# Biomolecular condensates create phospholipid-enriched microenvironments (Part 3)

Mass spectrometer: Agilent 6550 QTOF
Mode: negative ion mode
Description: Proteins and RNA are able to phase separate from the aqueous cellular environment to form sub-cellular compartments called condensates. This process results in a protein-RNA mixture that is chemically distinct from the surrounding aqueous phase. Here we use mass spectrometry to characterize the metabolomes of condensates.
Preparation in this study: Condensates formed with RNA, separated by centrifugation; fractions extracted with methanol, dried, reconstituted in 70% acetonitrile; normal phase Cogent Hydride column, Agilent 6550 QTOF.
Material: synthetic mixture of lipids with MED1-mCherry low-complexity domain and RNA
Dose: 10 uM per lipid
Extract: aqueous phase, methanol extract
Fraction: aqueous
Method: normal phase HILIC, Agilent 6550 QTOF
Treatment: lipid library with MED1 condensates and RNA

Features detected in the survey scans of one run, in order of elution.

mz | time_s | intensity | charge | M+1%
334.016 | 554 | 1.4e4 | - | -
227.131 | 554 | 1.3e4 | - | -
235.923 | 554 | 1.2e4 | - | -
257.924 | 554 | 9.9e3 | - | -
393.267 | 554 | 9.9e3 | - | -
409.003 | 554 | 9.6e3 | - | -
418.028 | 554 | 8.8e3 | - | -
294.890 | 555 | 4.4e4 | - | -
208.934 | 555 | 3.3e4 | - | -
331.026 | 555 | 3.0e4 | - | -
387.023 | 555 | 2.9e4 | 1 | 36
275.050 | 555 | 2.7e4 | - | -
313.064 | 555 | 2.5e4 | - | -
306.962 | 555 | 2.2e4 | - | -
247.170 | 555 | 1.8e4 | - | -
380.254 | 555 | 1.6e4 | - | -
210.932 | 555 | 1.5e4 | - | -
34.968 | 555 | 1.4e4 | - | -
295.157 | 555 | 1.4e4 | - | -
467.140 | 555 | 1.3e4 | - | -
708.079 | 555 | 1.3e4 | - | -
497.155 | 555 | 1.3e4 | - | -
353.210 | 555 | 1.3e4 | - | -
279.195 | 555 | 1.2e4 | - | -
251.094 | 555 | 1.1e4 | - | -
132.924 | 556 | 4.1e4 | - | -
156.003 | 556 | 2.5e4 | - | -
104.035 | 557 | 3.8e4 | - | -
237.092 | 560 | 3.5e4 | - | -
487.047 | 561 | 2.8e4 | - | -
653.107 | 562 | 4.3e4 | - | -
406.702 | 565 | 4.3e4 | - | -
1120.516 | 565 | 3.1e4 | - | -
589.160 | 570 | 3.8e4 | - | -
320.113 | 571 | 2.2e4 | - | -
523.152 | 572 | 2.6e4 | - | -
217.083 | 572 | 2.4e4 | - | -
321.038 | 573 | 4.5e4 | - | -
94.994 | 573 | 2.4e4 | - | -
575.144 | 574 | 2.9e4 | - | -
619.171 | 575 | 3.4e4 | - | -
284.268 | 575 | 2.9e4 | - | -
94.981 | 575 | 2.4e4 | - | -
256.236 | 576 | 2.5e4 | - | -
98.957 | 576 | 2.3e4 | - | -
252.915 | 577 | 2.7e4 | - | -
344.039 | 577 | 2.6e4 | - | -
247.094 | 578 | 4.2e4 | - | -
131.035 | 578 | 3.6e4 | - | -
176.935 | 578 | 2.7e4 | - | -
174.041 | 578 | 2.7e4 | - | -
138.986 | 578 | 2.6e4 | - | -
199.171 | 578 | 2.5e4 | - | -
190.035 | 578 | 2.4e4 | - | -
373.009 | 578 | 2.3e4 | - | -
145.540 | 578 | 2.1e4 | - | -
487.044 | 578 | 2.1e4 | - | -
352.051 | 578 | 2.0e4 | - | -
211.134 | 578 | 1.9e4 | - | -
168.991 | 578 | 1.8e4 | - | -
323.022 | 579 | 4.3e4 | - | -
252.015 | 579 | 3.4e4 | - | -
251.129 | 579 | 3.0e4 | - | -
379.251 | 579 | 2.5e4 | - | -
341.004 | 579 | 2.4e4 | - | -
473.031 | 579 | 2.3e4 | - | -
294.091 | 579 | 2.2e4 | - | -
293.891 | 579 | 2.2e4 | - | -
175.938 | 579 | 2.1e4 | - | -
156.004 | 579 | 1.9e4 | - | -
160.025 | 579 | 1.9e4 | - | -
387.021 | 579 | 1.7e4 | - | -
234.994 | 579 | 1.7e4 | - | -
123.044 | 580 | 3.1e4 | - | -
170.082 | 580 | 3.1e4 | - | -
132.031 | 580 | 1.9e4 | - | -
316.042 | 580 | 1.9e4 | - | -
118.993 | 580 | 1.8e4 | - | -
241.217 | 581 | 2.6e4 | - | -
351.220 | 581 | 2.4e4 | - | -
333.036 | 581 | 2.4e4 | - | -
154.948 | 581 | 2.2e4 | - | -
405.158 | 581 | 1.9e4 | - | -
253.003 | 581 | 1.9e4 | - | -
220.989 | 581 | 1.9e4 | - | -
143.108 | 581 | 1.8e4 | - | -
288.952 | 582 | 1.9e4 | - | -
185.057 | 583 | 2.6e4 | - | -
312.081 | 587 | 4.3e4 | - | -
144.547 | 587 | 3.5e4 | - | -
350.065 | 589 | 3.9e4 | - | -
636.104 | 593 | 1.9e4 | - | -
74.024 | 595 | 3.2e4 | - | -
274.076 | 595 | 1.7e4 | - | -
358.021 | 596 | 3.1e4 | - | -
207.139 | 596 | 2.9e4 | - | -
157.123 | 596 | 2.8e4 | - | -
407.021 | 596 | 1.9e4 | - | -
194.990 | 596 | 1.7e4 | - | -
252.015 | 597 | 3.5e4 | - | -
384.076 | 597 | 2.2e4 | - | -
323.020 | 597 | 1.9e4 | - | -
116.036 | 597 | 1.6e4 | - | -
244.989 | 597 | 1.6e4 | - | -
320.118 | 597 | 1.5e4 | - | -
98.964 | 598 | 4.6e4 | - | -
447.029 | 598 | 4.3e4 | - | -
288.998 | 598 | 3.4e4 | - | -
465.036 | 598 | 3.1e4 | - | -
131.035 | 598 | 2.9e4 | - | -
241.217 | 598 | 2.5e4 | - | -
612.207 | 598 | 1.9e4 | - | -
253.002 | 598 | 1.9e4 | - | -
342.018 | 598 | 1.5e4 | - | -
269.139 | 598 | 1.4e4 | - | -
141.017 | 598 | 1.4e4 | - | -
174.041 | 599 | 3.1e4 | - | -
433.013 | 599 | 2.5e4 | - | -
242.987 | 599 | 2.0e4 | - | -
127.077 | 599 | 1.8e4 | - | -
168.991 | 599 | 1.7e4 | - | -
173.958 | 599 | 1.6e4 | - | -
170.082 | 600 | 3.3e4 | - | -
186.974 | 600 | 3.1e4 | - | -
379.251 | 600 | 2.6e4 | - | -
404.066 | 600 | 2.5e4 | - | -
256.236 | 600 | 2.4e4 | - | -
156.003 | 600 | 2.1e4 | - | -
303.181 | 600 | 2.0e4 | - | -
132.031 | 600 | 1.9e4 | - | -
311.173 | 600 | 1.5e4 | - | -
327.081 | 601 | 3.1e4 | - | -
373.009 | 601 | 2.6e4 | - | -
190.034 | 601 | 2.3e4 | - | -
199.170 | 601 | 2.3e4 | - | -
351.220 | 601 | 2.3e4 | - | -
487.045 | 601 | 2.0e4 | - | -
191.015 | 601 | 1.9e4 | - | -
234.994 | 601 | 1.7e4 | - | -
344.039 | 602 | 2.5e4 | - | -
288.951 | 602 | 2.5e4 | - | -
365.061 | 602 | 2.4e4 | - | -
154.948 | 602 | 2.2e4 | - | -
293.892 | 602 | 2.1e4 | - | -
294.890 | 602 | 1.8e4 | - | -
341.004 | 603 | 2.3e4 | - | -
94.994 | 603 | 2.3e4 | - | -
195.906 | 603 | 1.9e4 | - | -
169.017 | 604 | 4.1e4 | - | -
94.981 | 604 | 2.7e4 | - | -
333.039 | 608 | 4.6e4 | - | -
145.540 | 610 | 4.5e4 | - | -
418.963 | 623 | 3.3e4 | - | -
241.145 | 624 | 4.2e4 | - | -
392.010 | 624 | 4.0e4 | - | -
117.019 | 624 | 4.0e4 | - | -
262.069 | 624 | 3.9e4 | - | -
333.039 | 624 | 3.9e4 | - | -
261.073 | 624 | 3.9e4 | - | -
335.047 | 624 | 3.7e4 | - | -
343.997 | 624 | 3.3e4 | - | -
130.944 | 625 | 3.5e4 | - | -
935.184 | 630 | 4.4e4 | - | -
583.174 | 640 | 3.4e4 | - | -
313.065 | 644 | 4.5e4 | - | -
290.224 | 645 | 2.7e4 | - | -
351.050 | 652 | 3.1e4 | - | -
313.065 | 659 | 4.2e4 | - | -
382.843 | 660 | 1.8e4 | - | -
174.953 | 661 | 4.2e4 | - | -
322.877 | 661 | 4.1e4 | - | -
242.904 | 661 | 4.0e4 | - | -
96.976 | 661 | 3.6e4 | - | -
262.910 | 662 | 4.7e4 | - | -
244.954 | 662 | 4.4e4 | - | -
346.877 | 662 | 2.4e4 | - | -
566.790 | 662 | 1.9e4 | - | -
318.885 | 663 | 3.4e4 | - | -
366.883 | 663 | 2.7e4 | - | -
426.850 | 663 | 2.5e4 | - | -
190.965 | 663 | 1.9e4 | - | -
264.907 | 664 | 2.9e4 | - | -
185.057 | 664 | 2.8e4 | - | -
564.794 | 664 | 2.6e4 | - | -
260.914 | 664 | 2.3e4 | - | -
424.854 | 665 | 3.7e4 | - | -
246.950 | 665 | 2.7e4 | - | -
484.822 | 665 | 2.4e4 | - | -
181.940 | 665 | 2.2e4 | - | -
141.067 | 666 | 3.8e4 | - | -
226.944 | 666 | 3.3e4 | - | -
422.858 | 666 | 2.1e4 | - | -
482.825 | 670 | 3.6e4 | - | -
322.931 | 670 | 2.2e4 | - | -
304.921 | 670 | 1.9e4 | - | -
480.830 | 671 | 2.7e4 | - | -
283.918 | 672 | 4.7e4 | - | -
285.914 | 672 | 4.5e4 | - | -
185.082 | 672 | 2.2e4 | - | -
234.158 | 672 | 2.1e4 | - | -
344.882 | 673 | 4.4e4 | - | -
224.948 | 673 | 4.1e4 | - | -
99.009 | 673 | 2.0e4 | - | -
343.885 | 675 | 2.4e4 | - | -
175.073 | 676 | 3.2e4 | - | -
236.916 | 678 | 2.1e4 | - | -
442.220 | 679 | 2.2e4 | - | -
156.997 | 680 | 3.8e4 | - | -
417.064 | 680 | 3.5e4 | - | -
85.008 | 681 | 3.7e4 | - | -
143.978 | 683 | 2.4e4 | - | -
162.984 | 685 | 3.6e4 | - | -
222.952 | 689 | 3.5e4 | - | -
606.158 | 693 | 4.2e4 | - | -
123.043 | 693 | 2.6e4 | - | -
141.017 | 694 | 2.8e4 | - | -
117.019 | 704 | 4.2e4 | - | -
354.132 | 705 | 3.8e4 | - | -
115.921 | 707 | 4.2e4 | - | -
130.944 | 708 | 2.7e4 | - | -
200.950 | 711 | 3.9e4 | - | -
289.413 | 711 | 3.0e4 | - | -
913.211 | 714 | 2.6e4 | - | -
1034.991 | 716 | 3.4e4 | - | -
405.024 | 717 | 2.5e4 | - | -
123.043 | 721 | 2.6e4 | - | -
392.010 | 732 | 3.0e4 | - | -
310.174 | 735 | 2.5e4 | - | -
405.024 | 738 | 2.5e4 | - | -
370.062 | 755 | 2.5e4 | - | -
1034.991 | 776 | 2.8e4 | - | -
333.039 | 783 | 4.2e4 | - | -
261.073 | 789 | 3.0e4 | - | -
289.502 | 790 | 2.8e4 | - | -
1034.991 | 791 | 2.5e4 | - | -
370.062 | 793 | 2.6e4 | - | -
185.082 | 799 | 2.5e4 | - | -
392.010 | 811 | 2.7e4 | - | -
316.044 | 817 | 2.5e4 | - | -
352.052 | 825 | 3.0e4 | - | -
185.082 | 827 | 2.6e4 | - | -
340.001 | 845 | 4.3e4 | - | -
96.960 | 855 | 2.6e4 | - | -
273.590 | 888 | 3.2e4 | - | -
242.080 | 888 | 3.2e4 | - | -
548.186 | 888 | 3.1e4 | - | -
207.139 | 888 | 2.6e4 | - | -
840.277 | 889 | 3.8e4 | - | -
185.082 | 892 | 2.6e4 | - | -
96.960 | 904 | 2.5e4 | - | -
185.083 | 905 | 2.7e4 | - | -
117.019 | 910 | 2.9e4 | - | -
123.044 | 911 | 2.6e4 | - | -
185.082 | 916 | 2.6e4 | - | -
207.139 | 920 | 2.5e4 | - | -
123.044 | 926 | 2.4e4 | - | -
491.045 | 927 | 4.5e4 | - | -
185.082 | 946 | 2.8e4 | - | -
487.050 | 948 | 3.2e4 | - | -
288.950 | 954 | 4.2e4 | - | -
607.132 | 957 | 3.5e4 | - | -
207.139 | 958 | 2.6e4 | - | -
272.937 | 964 | 2.5e4 | - | -
484.879 | 990 | 2.8e4 | - | -
272.937 | 1005 | 3.3e4 | - | -
261.073 | 1012 | 3.3e4 | - | -
123.044 | 1014 | 3.0e4 | - | -
215.067 | 1021 | 1.9e4 | - | -
405.159 | 1027 | 3.3e4 | - | -
311.176 | 1027 | 1.4e4 | - | -
174.041 | 1027 | 1.2e4 | - | -
340.000 | 1028 | 2.9e4 | - | -
304.115 | 1028 | 1.2e4 | - | -
419.174 | 1029 | 1.3e4 | - | -
272.088 | 1029 | 1.1e4 | - | -
161.020 | 1029 | 8.9e3 | - | -
170.991 | 1029 | 8.5e3 | - | -
170.083 | 1030 | 1.8e4 | - | -
325.168 | 1030 | 1.4e4 | - | -
231.175 | 1030 | 9.4e3 | - | -
406.161 | 1030 | 9.3e3 | - | -
327.181 | 1030 | 7.0e3 | - | -
300.006 | 1030 | 7.0e3 | - | -
234.005 | 1030 | 7.0e3 | - | -
297.170 | 1030 | 6.8e3 | - | -
199.098 | 1031 | 1.1e4 | - | -
737.047 | 1031 | 9.7e3 | - | -
326.030 | 1031 | 9.2e3 | - | -
417.072 | 1031 | 9.0e3 | - | -
156.946 | 1031 | 8.5e3 | - | -
34.968 | 1031 | 7.0e3 | - | -
269.102 | 1031 | 4.9e3 | - | -
396.870 | 1031 | 4.7e3 | - | -
127.076 | 1032 | 2.9e4 | - | -
453.998 | 1032 | 2.3e4 | - | -
295.156 | 1032 | 9.8e3 | - | -
379.252 | 1032 | 7.6e3 | - | -
214.968 | 1032 | 6.9e3 | - | -
139.997 | 1032 | 5.8e3 | - | -
154.063 | 1032 | 5.6e3 | - | -
256.958 | 1032 | 4.7e3 | - | -
352.911 | 1032 | 4.4e3 | - | -
132.032 | 1032 | 4.4e3 | - | -
271.940 | 1032 | 4.4e3 | - | -
374.894 | 1032 | 4.1e3 | - | -
115.921 | 1033 | 2.3e4 | - | -
100.934 | 1033 | 9.6e3 | - | -
186.085 | 1033 | 9.5e3 | - | -
152.007 | 1033 | 9.1e3 | - | -
339.182 | 1033 | 8.2e3 | - | -
351.221 | 1033 | 8.0e3 | - | -
143.108 | 1033 | 7.7e3 | - | -
143.073 | 1033 | 7.2e3 | - | -
294.981 | 1033 | 6.6e3 | - | -
302.929 | 1033 | 5.8e3 | - | -
693.081 | 1033 | 3.6e3 | - | -
116.928 | 1034 | 2.9e4 | - | -
210.932 | 1034 | 2.5e4 | - | -
168.989 | 1034 | 1.5e4 | - | -
73.029 | 1034 | 1.3e4 | - | -
227.092 | 1034 | 1.1e4 | - | -
155.948 | 1034 | 1.0e4 | - | -
294.889 | 1034 | 6.9e3 | - | -
326.996 | 1034 | 6.7e3 | - | -
209.934 | 1034 | 6.4e3 | - | -
281.070 | 1034 | 6.0e3 | - | -
233.980 | 1034 | 5.9e3 | - | -
249.185 | 1034 | 5.7e3 | - | -
235.133 | 1034 | 5.7e3 | - | -
236.106 | 1034 | 5.7e3 | - | -
211.098 | 1034 | 5.0e3 | - | -
218.990 | 1034 | 4.8e3 | - | -
715.063 | 1034 | 4.2e3 | - | -
457.229 | 1034 | 3.8e3 | - | -
467.141 | 1035 | 3.2e4 | 1 | 29
153.056 | 1035 | 1.5e4 | - | -
258.992 | 1035 | 7.1e3 | - | -
272.885 | 1035 | 5.8e3 | - | -
255.124 | 1035 | 5.3e3 | - | -
224.948 | 1035 | 5.2e3 | - | -
340.927 | 1035 | 4.7e3 | - | -
209.154 | 1035 | 4.6e3 | - | -
103.004 | 1036 | 4.2e4 | - | -
292.891 | 1036 | 3.5e4 | - | -
310.902 | 1036 | 3.2e4 | - | -
286.912 | 1036 | 2.2e4 | - | -
226.990 | 1036 | 1.2e4 | - | -
197.155 | 1036 | 7.9e3 | - | -
311.901 | 1036 | 7.5e3 | - | -
234.002 | 1036 | 6.9e3 | - | -
182.964 | 1036 | 6.7e3 | - | -
295.183 | 1036 | 6.3e3 | - | -
278.184 | 1036 | 6.2e3 | - | -
75.009 | 1036 | 5.8e3 | - | -
235.005 | 1036 | 5.2e3 | - | -
263.165 | 1036 | 5.2e3 | - | -
105.017 | 1036 | 4.8e3 | - | -
414.884 | 1036 | 4.2e3 | - | -
276.969 | 1037 | 3.0e4 | 1 | 14
359.045 | 1037 | 2.0e4 | 1 | 25
233.925 | 1037 | 1.7e4 | - | -
234.922 | 1037 | 1.7e4 | - | -
156.029 | 1037 | 1.1e4 | - | -
213.186 | 1037 | 8.3e3 | - | -
247.941 | 1037 | 8.0e3 | - | -
182.987 | 1037 | 6.9e3 | - | -
545.117 | 1037 | 6.6e3 | - | -
213.150 | 1037 | 3.7e3 | - | -
497.151 | 1038 | 3.1e4 | 1 | 35
251.093 | 1038 | 2.6e4 | - | -
235.953 | 1038 | 2.4e4 | - | -
144.993 | 1038 | 1.5e4 | - | -
130.945 | 1038 | 1.5e4 | - | -
354.946 | 1038 | 1.2e4 | - | -
288.909 | 1038 | 1.1e4 | - | -
255.161 | 1038 | 1.0e4 | - | -
293.891 | 1038 | 8.5e3 | - | -
72.993 | 1038 | 7.0e3 | - | -
42.002 | 1038 | 4.4e3 | - | -
313.931 | 1039 | 2.7e4 | - | -
561.113 | 1039 | 1.3e4 | 1 | 40
481.155 | 1039 | 1.1e4 | - | -
118.993 | 1039 | 8.7e3 | - | -
315.929 | 1039 | 7.6e3 | - | -
437.023 | 1039 | 5.8e3 | - | -
364.890 | 1039 | 5.4e3 | - | -
430.835 | 1039 | 4.7e3 | - | -
337.051 | 1039 | 4.6e3 | - | -
575.128 | 1039 | 4.6e3 | - | -
408.994 | 1039 | 4.5e3 | - | -
287.911 | 1039 | 3.9e3 | - | -
68.996 | 1040 | 2.4e4 | - | -
292.946 | 1040 | 1.6e4 | - | -
286.951 | 1040 | 1.2e4 | - | -
256.236 | 1040 | 8.5e3 | - | -
368.963 | 1040 | 8.3e3 | - | -
415.109 | 1040 | 7.9e3 | - | -
306.908 | 1040 | 5.5e3 | - | -
352.858 | 1040 | 4.7e3 | - | -
169.964 | 1040 | 4.2e3 | - | -
